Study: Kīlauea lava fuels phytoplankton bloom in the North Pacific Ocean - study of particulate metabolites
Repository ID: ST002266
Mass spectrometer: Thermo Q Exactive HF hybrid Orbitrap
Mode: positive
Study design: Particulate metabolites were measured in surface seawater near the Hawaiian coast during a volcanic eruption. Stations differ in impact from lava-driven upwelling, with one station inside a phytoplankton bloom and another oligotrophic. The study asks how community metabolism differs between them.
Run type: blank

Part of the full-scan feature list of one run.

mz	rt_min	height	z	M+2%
107.086	0.87	1.5e5	-	-
98.985	0.87	1.4e5	-	-
143.070	0.87	1.3e5	-	-
160.023	0.87	1.1e5	-	-
137.060	0.87	1.1e5	-	-
135.117	0.87	8.3e4	-	-
209.154	0.87	8.0e4	-	-
142.996	0.87	7.0e4	-	-
316.053	0.87	6.3e4	-	-
161.096	0.87	5.9e4	-	-
204.967	0.87	5.4e4	-	-
148.112	0.87	5.0e4	-	-
223.064	0.87	5.0e4	-	-
195.138	0.87	4.8e4	-	-
181.159	0.87	4.8e4	-	-
115.095	0.87	4.6e4	-	-
137.133	0.87	4.3e4	-	-
111.117	0.87	4.0e4	-	-
251.950	0.87	3.9e4	-	-
122.060	0.88	3.7e5	1	-
141.091	0.88	2.9e5	-	-
152.068	0.88	2.5e5	-	-
195.959	0.88	2.5e5	-	-
170.078	0.88	2.0e5	-	-
114.972	0.88	1.5e5	-	-
193.066	0.88	1.3e5	-	-
104.071	0.88	1.2e5	-	-
166.107	0.88	1.1e5	-	-
169.086	0.88	1.0e5	-	-
131.070	0.88	1.0e5	-	-
177.948	0.88	5.7e4	-	-
148.522	0.88	4.7e4	-	-
204.123	0.88	5.7e5	-	-
99.092	0.88	4.0e5	-	-
102.971	0.88	3.8e5	-	-
176.554	0.88	3.5e5	-	-
149.940	0.88	2.8e5	-	-
226.144	0.88	2.6e5	-	-
120.981	0.88	1.9e5	-	-
91.055	0.88	1.5e5	-	-
90.948	0.88	1.5e5	-	-
123.117	0.88	1.3e5	-	-
212.149	0.88	1.3e5	-	-
151.112	0.88	1.1e5	-	-
213.077	0.88	1.0e5	-	-
183.988	0.88	8.8e4	-	-
151.937	0.88	8.4e4	-	-
138.091	0.88	8.2e4	-	-
163.075	0.88	8.2e4	-	-
222.577	0.88	8.1e4	-	-
255.011	0.88	8.0e4	-	-
228.105	0.88	7.5e4	-	-
112.051	0.88	6.9e4	-	-
183.138	0.88	6.7e4	-	-
105.034	0.88	6.1e4	-	-
142.123	0.88	5.9e4	-	-
155.975	0.88	4.9e4	-	-
354.033	0.88	4.9e4	-	-
149.133	0.88	4.9e4	-	-
181.086	0.88	4.4e4	-	-
257.933	0.88	4.1e4	-	-
219.047	0.89	6.1e5	1	-
173.100	0.89	4.3e5	-	-
215.139	0.89	3.4e5	-	-
175.054	0.89	2.7e5	-	-
162.076	0.89	2.7e5	-	-
224.128	0.89	2.5e5	-	-
255.029	0.89	2.3e5	-	-
249.095	0.89	2.1e5	-	-
152.071	0.89	1.8e5	-	-
155.107	0.89	1.6e5	-	-
126.055	0.89	1.5e5	-	-
182.081	0.89	1.3e5	-	-
148.097	0.89	1.3e5	-	-
144.066	0.89	1.2e5	-	-
109.065	0.89	1.2e5	-	-
182.136	0.89	1.1e5	-	-
170.081	0.89	1.1e5	-	-
244.154	0.89	1.1e5	-	-
166.086	0.89	8.8e4	-	-
242.139	0.89	7.1e4	-	-
125.961	0.89	6.5e4	-	-
131.082	0.89	6.4e4	-	-
182.118	0.89	4.8e4	-	-
199.133	0.89	4.2e4	-	-
149.096	0.89	4.0e4	-	-
93.045	0.89	2.5e5	-	-
138.055	0.89	1.8e5	-	-
110.060	0.89	1.5e5	-	-
118.123	0.89	1.2e5	-	-
183.115	0.89	1.1e5	-	-
142.004	0.89	9.4e4	-	-
99.014	0.89	9.4e4	-	-
146.042	0.89	9.1e4	-	-
140.071	0.89	7.9e4	-	-
167.143	0.89	7.9e4	-	-
195.102	0.89	7.2e4	-	-
217.956	0.89	6.2e4	-	-
188.128	0.89	5.6e4	-	-
142.086	0.89	5.0e4	-	-
163.123	0.90	3.2e5	-	-
145.134	0.90	3.0e5	-	-
127.076	0.90	3.0e5	-	-
141.102	0.90	2.1e5	-	-
99.045	0.90	1.8e5	-	-
191.034	0.90	1.6e5	-	-
185.129	0.90	1.2e5	-	-
232.980	0.90	1.1e5	-	-
197.154	0.90	6.0e4	-	-
127.039	0.90	4.8e4	-	-
179.017	0.90	4.8e5	-	-
167.023	0.90	4.5e5	-	-
204.066	0.90	3.8e5	-	-
227.082	0.90	3.3e5	-	-
235.119	0.90	3.2e5	-	-
131.039	0.90	3.0e5	-	-
218.005	0.90	3.0e5	-	-
259.032	0.90	2.7e5	-	-
232.061	0.90	2.4e5	-	-
197.027	0.90	2.2e5	-	-
209.045	0.90	2.2e5	-	-
122.033	0.90	2.2e5	-	-
186.055	0.90	2.2e5	-	-
267.080	0.90	2.1e5	-	-
305.040	0.90	2.1e5	-	-
324.084	0.90	1.6e5	-	-
108.081	0.90	1.6e5	-	-
185.034	0.90	1.6e5	-	-
201.026	0.90	1.5e5	-	-
381.025	0.90	1.4e5	-	-
161.006	0.90	1.4e5	-	-
263.160	0.90	1.4e5	-	-
308.107	0.90	1.4e5	-	-
235.008	0.90	1.2e5	-	-
222.984	0.90	1.2e5	-	-
207.012	0.90	1.2e5	-	-
104.043	0.90	1.1e5	-	-
211.033	0.90	1.1e5	-	-
276.984	0.90	1.0e5	-	-
225.022	0.90	9.6e4	-	-
403.007	0.90	9.2e4	-	-
189.005	0.90	8.4e4	-	-
239.987	0.90	7.8e4	-	-
378.923	0.90	7.4e4	-	-
374.088	0.90	6.9e4	-	-
306.004	0.90	6.8e4	-	-
208.050	0.90	6.3e4	-	-
155.021	0.90	6.0e4	-	-
298.966	0.90	4.9e4	-	-
157.047	0.90	3.9e4	-	-
222.113	0.91	4.9e5	1	-
220.043	0.91	4.5e5	-	-
300.000	0.91	3.4e5	-	-
133.541	0.91	2.2e5	-	-
248.038	0.91	2.0e5	-	-
142.547	0.91	1.8e5	-	-
279.033	0.91	1.8e5	-	-
198.008	0.91	1.7e5	-	-
321.982	0.91	1.3e5	-	-
252.060	0.91	1.3e5	-	-
284.022	0.91	1.2e5	-	-
263.003	0.91	1.2e5	-	-
174.149	0.91	1.1e5	-	-
116.053	0.91	1.0e5	-	-
113.035	0.91	8.3e4	-	-
234.049	0.91	7.7e4	-	-
105.049	0.91	7.4e4	-	-
239.034	0.91	6.8e4	-	-
167.070	0.91	6.8e4	-	-
129.055	0.91	6.3e4	-	-
270.020	0.91	5.6e4	-	-
206.026	0.91	4.5e4	-	-
210.058	0.91	4.8e5	-	-
133.086	0.91	2.8e5	-	-
114.055	0.91	1.8e5	-	-
235.049	0.91	1.7e5	-	-
189.052	0.91	1.1e5	-	-
240.161	0.91	1.1e5	-	-
174.039	0.91	9.2e4	-	-
170.961	0.91	5.9e4	-	-
227.201	0.91	4.9e4	-	-
107.071	0.91	4.4e4	-	-
150.091	0.91	4.1e4	-	-
111.044	0.92	1.8e5	-	-
184.097	0.92	1.5e5	-	-
217.085	0.92	1.0e5	-	-
172.119	0.92	8.8e4	-	-
132.066	0.92	8.3e4	-	-
187.058	0.93	6.6e5	-	-
172.170	0.93	5.1e5	-	-
210.134	0.93	2.9e5	-	-
223.097	0.93	2.3e5	-	-
128.071	0.93	1.9e5	-	-
182.102	0.93	1.8e5	-	-
145.097	0.93	1.4e5	-	-
199.169	0.93	1.4e5	-	-
165.076	0.93	1.4e5	-	-
158.081	0.93	4.7e4	-	-
177.055	0.93	2.9e5	-	-
226.053	0.93	2.0e5	-	-
